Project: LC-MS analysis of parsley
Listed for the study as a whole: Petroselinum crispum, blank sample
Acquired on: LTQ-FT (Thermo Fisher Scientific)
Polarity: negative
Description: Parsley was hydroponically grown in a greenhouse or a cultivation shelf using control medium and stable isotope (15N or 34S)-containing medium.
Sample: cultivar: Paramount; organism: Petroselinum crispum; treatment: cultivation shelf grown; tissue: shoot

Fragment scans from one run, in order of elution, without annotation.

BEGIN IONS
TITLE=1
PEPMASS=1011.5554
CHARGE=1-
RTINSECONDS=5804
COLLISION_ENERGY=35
540.9915 13
581.3446 11
687.6578 11
708.0090 14
711.7193 27
716.5262 48
743.5713 11
801.3132 23
909.5758 20
915.6432 6
916.3312 9
932.0995 7
938.0623 21
965.6580 21
967.2778 23
975.3662 19
980.6514 46
982.8768 20
993.4099 100
1009.9126 18
END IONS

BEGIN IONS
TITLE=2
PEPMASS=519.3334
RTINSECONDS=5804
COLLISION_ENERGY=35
265.0703 6
321.2160 5
371.3974 5
439.4122 6
457.5056 100
465.2887 8
475.4710 33
476.3793 5
501.4359 48
502.5356 13
503.4480 11
504.5536 5
END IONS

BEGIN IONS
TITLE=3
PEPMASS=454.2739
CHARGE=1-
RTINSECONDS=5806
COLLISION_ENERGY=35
408.4591 100
436.2219 6
END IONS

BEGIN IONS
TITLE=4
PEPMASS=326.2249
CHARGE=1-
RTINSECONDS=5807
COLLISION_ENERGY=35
107.9861 6
134.9642 55
135.9335 16
174.0674 6
175.1889 14
176.1141 6
185.0119 7
189.0419 11
202.0483 8
213.2179 7
227.0832 5
229.2754 8
239.1387 8
243.2186 27
257.2766 10
258.2568 18
269.1895 5
281.2616 13
283.2655 20
291.2969 9
309.3286 100
311.2317 7
END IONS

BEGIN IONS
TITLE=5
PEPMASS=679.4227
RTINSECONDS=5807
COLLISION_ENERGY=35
211.0166 11
249.2317 6
271.0606 12
401.3484 9
415.7429 5
443.3298 5
463.6529 6
557.2781 12
575.3058 4
583.8581 6
595.4316 15
615.3225 29
633.4927 43
635.3294 100
661.6503 17
END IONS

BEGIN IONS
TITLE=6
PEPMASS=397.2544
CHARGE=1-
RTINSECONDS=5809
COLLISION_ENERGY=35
151.0236 4
194.8106 6
256.2276 5
311.0780 6
313.3017 31
329.2022 11
332.9897 4
335.3398 5
337.1331 17
343.2200 100
351.0247 11
352.2374 6
353.4017 30
354.2686 12
359.0804 10
361.9883 5
364.3033 6
366.7733 8
375.0346 8
377.2325 5
379.2960 54
380.2630 12
END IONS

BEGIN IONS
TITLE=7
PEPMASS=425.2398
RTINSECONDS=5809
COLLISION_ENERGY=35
129.1478 5
143.0711 5
272.9343 9
277.1869 4
341.3432 7
349.1582 4
351.2695 19
353.3477 25
363.4256 18
365.1955 13
371.2688 7
379.4029 62
380.4649 8
383.3374 6
389.4635 6
392.2004 8
397.2827 4
405.1908 17
407.3790 100
409.3905 7
END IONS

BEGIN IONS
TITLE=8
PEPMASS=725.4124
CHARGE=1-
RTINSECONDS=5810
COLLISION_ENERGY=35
341.2307 13
387.1971 38
402.4308 22
465.5077 22
467.4429 17
470.7736 22
517.6774 27
544.5599 23
571.4556 14
579.2532 21
589.6060 21
621.8746 22
637.3919 21
638.9531 20
662.4214 19
678.7584 55
679.5172 39
680.8000 28
702.6678 43
706.1924 54
707.3127 100
708.2314 51
END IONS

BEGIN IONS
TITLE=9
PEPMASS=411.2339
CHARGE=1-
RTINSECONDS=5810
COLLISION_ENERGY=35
173.0838 5
255.3041 6
279.1873 12
297.2518 7
339.3550 100
341.2378 6
349.4148 7
351.1435 5
354.2047 6
357.3440 12
365.1577 19
367.3421 16
371.2070 4
391.3178 5
392.3354 29
393.3934 56
395.3120 21
396.2389 5
END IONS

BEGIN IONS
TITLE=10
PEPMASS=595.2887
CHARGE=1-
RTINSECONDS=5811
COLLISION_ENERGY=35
223.0743 18
241.0941 58
279.3210 30
301.1846 4
315.1092 100
333.0865 9
541.4357 5
549.3268 5
550.3368 5
576.6425 6
577.5644 17
END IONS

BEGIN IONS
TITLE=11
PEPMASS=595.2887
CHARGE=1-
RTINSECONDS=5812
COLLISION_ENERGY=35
223.0127 25
241.0317 59
242.0443 4
279.3069 15
315.0857 100
316.1563 16
333.1213 15
341.3437 4
507.6878 4
536.3494 4
542.2997 7
550.1321 5
577.4217 9
578.3788 8
END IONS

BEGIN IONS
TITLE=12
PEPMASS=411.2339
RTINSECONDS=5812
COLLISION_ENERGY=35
153.1335 5
237.2009 6
281.2294 17
323.3346 6
339.3438 100
353.2419 17
357.3425 33
366.8897 38
367.6628 7
369.2910 4
375.3391 10
381.2457 4
391.0473 5
392.4406 51
393.3097 57
395.0332 8
END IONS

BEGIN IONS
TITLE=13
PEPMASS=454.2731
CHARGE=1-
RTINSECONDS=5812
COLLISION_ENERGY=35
407.6318 12
408.4336 100
436.2817 5
END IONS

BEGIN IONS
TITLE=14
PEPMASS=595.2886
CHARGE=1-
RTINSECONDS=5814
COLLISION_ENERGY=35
223.0820 41
241.0864 71
279.3122 48
315.0597 100
333.0616 15
425.3016 4
530.9232 8
541.4634 7
576.4924 4
577.3995 9
END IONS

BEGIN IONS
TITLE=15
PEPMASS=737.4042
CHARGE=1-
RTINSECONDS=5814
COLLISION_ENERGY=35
607.2036 15
691.1535 100
END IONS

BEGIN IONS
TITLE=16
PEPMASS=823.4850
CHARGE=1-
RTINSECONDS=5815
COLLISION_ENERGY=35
360.0972 25
375.2457 11
494.1911 15
561.5865 25
684.3378 10
713.7952 30
726.5077 22
728.8525 19
732.5145 15
748.5449 21
763.7686 22
771.9117 13
772.9405 25
777.2206 23
778.5034 22
780.0868 25
786.7803 100
787.8270 28
788.6752 52
804.8228 28
806.4238 31
820.2270 29
END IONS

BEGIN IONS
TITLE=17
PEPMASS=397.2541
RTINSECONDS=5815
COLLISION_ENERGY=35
156.8673 5
171.0274 4
195.0539 26
223.7646 5
271.2533 13
279.1846 14
285.1405 8
293.1495 16
307.3707 7
309.2474 11
316.0074 16
321.2964 9
337.3102 18
339.1381 17
343.3618 96
351.1618 14
353.2190 47
361.3654 7
377.1994 10
379.3171 100
380.0390 26
END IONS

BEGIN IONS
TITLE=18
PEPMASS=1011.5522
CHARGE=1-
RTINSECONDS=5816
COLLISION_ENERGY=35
441.6777 34
564.5571 8
681.4431 45
682.8104 20
902.4635 17
925.3633 25
926.3319 52
941.4456 49
947.5713 35
976.6641 84
993.2266 44
994.5621 100
END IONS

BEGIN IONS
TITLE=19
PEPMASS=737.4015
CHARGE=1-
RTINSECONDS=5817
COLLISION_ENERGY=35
607.3116 14
691.1487 100
719.1044 4
END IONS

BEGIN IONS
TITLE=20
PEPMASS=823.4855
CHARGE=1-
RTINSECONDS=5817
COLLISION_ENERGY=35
425.1147 10
432.3885 12
476.2986 14
493.4147 11
494.5146 54
610.7126 12
624.7255 23
628.4385 36
674.6768 28
727.9554 20
748.3463 16
749.7731 25
760.7004 9
761.5316 20
777.6202 52
780.0289 14
781.3792 10
786.4762 28
788.4682 100
804.7404 37
806.1891 88
807.1184 31
END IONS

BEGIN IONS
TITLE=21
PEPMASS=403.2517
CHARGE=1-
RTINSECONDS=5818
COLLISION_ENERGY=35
135.0972 9
150.9951 6
152.8961 18
227.1359 5
235.1161 17
269.1042 11
299.8037 8
339.0329 40
341.2326 4
357.3639 18
357.9713 7
359.3600 15
360.1502 5
367.2636 6
369.6812 8
371.2517 9
375.0569 9
376.3671 7
385.3618 100
387.4262 100
389.2893 7
END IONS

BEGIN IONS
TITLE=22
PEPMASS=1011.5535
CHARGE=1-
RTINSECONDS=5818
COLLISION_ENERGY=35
460.4434 26
598.7192 52
679.0482 31
682.4865 71
715.2499 21
718.3901 63
878.5200 44
886.5681 63
947.6110 13
965.4213 11
970.6562 15
976.0106 100
993.9153 83
995.1633 42
END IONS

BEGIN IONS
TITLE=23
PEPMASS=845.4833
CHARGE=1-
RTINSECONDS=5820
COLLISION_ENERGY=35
553.5406 17
681.6912 5
699.5397 100
781.0401 8
END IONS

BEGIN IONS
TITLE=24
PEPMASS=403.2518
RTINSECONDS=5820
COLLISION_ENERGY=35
150.9734 9
187.1046 21
201.0924 14
229.2545 7
259.1758 12
261.0279 15
305.0301 11
313.7023 6
319.1192 24
334.3033 6
342.9904 13
355.0291 14
357.1226 79
357.8718 13
359.2994 31
369.3256 17
371.4051 8
376.2203 18
381.2083 6
383.0606 12
385.0819 100
385.8236 23
END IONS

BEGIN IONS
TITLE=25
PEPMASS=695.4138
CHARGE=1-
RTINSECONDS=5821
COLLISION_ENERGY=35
341.2060 6
393.4470 18
539.6376 8
546.1199 7
589.6077 7
603.4142 5
616.2919 6
631.0886 100
633.2446 6
635.0756 9
637.6205 5
651.3802 17
659.4962 7
676.5505 4
680.1633 4
689.6454 10
END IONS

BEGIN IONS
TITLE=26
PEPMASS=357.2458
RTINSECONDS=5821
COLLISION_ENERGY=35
213.1509 5
229.0754 5
257.0453 5
285.1976 11
297.1858 5
299.2690 5
323.3628 5
339.2994 100
341.4213 7
END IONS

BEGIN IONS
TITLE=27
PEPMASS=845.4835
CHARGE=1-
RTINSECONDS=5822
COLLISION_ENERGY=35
535.5471 4
553.6288 16
681.6146 6
699.5296 100
END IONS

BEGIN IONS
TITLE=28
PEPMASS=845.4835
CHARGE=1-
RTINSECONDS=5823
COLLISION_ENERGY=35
553.5815 13
554.6376 6
681.5815 7
699.5659 100
700.5519 38
END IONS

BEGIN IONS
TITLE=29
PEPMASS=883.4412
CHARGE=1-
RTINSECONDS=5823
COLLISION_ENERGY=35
573.6008 7
591.5233 6
719.5784 15
737.4739 100
END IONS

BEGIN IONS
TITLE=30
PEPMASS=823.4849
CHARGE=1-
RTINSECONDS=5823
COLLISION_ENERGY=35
280.3377 20
352.1659 5
365.0761 20
467.1428 11
494.4768 17
521.5786 7
555.0783 6
614.6401 18
645.7061 8
715.7844 6
741.0400 11
771.8229 5
778.5801 13
779.5721 100
781.6921 6
786.4910 36
787.6668 18
788.5445 71
789.7313 38
790.5948 6
807.7192 18
820.4979 8
END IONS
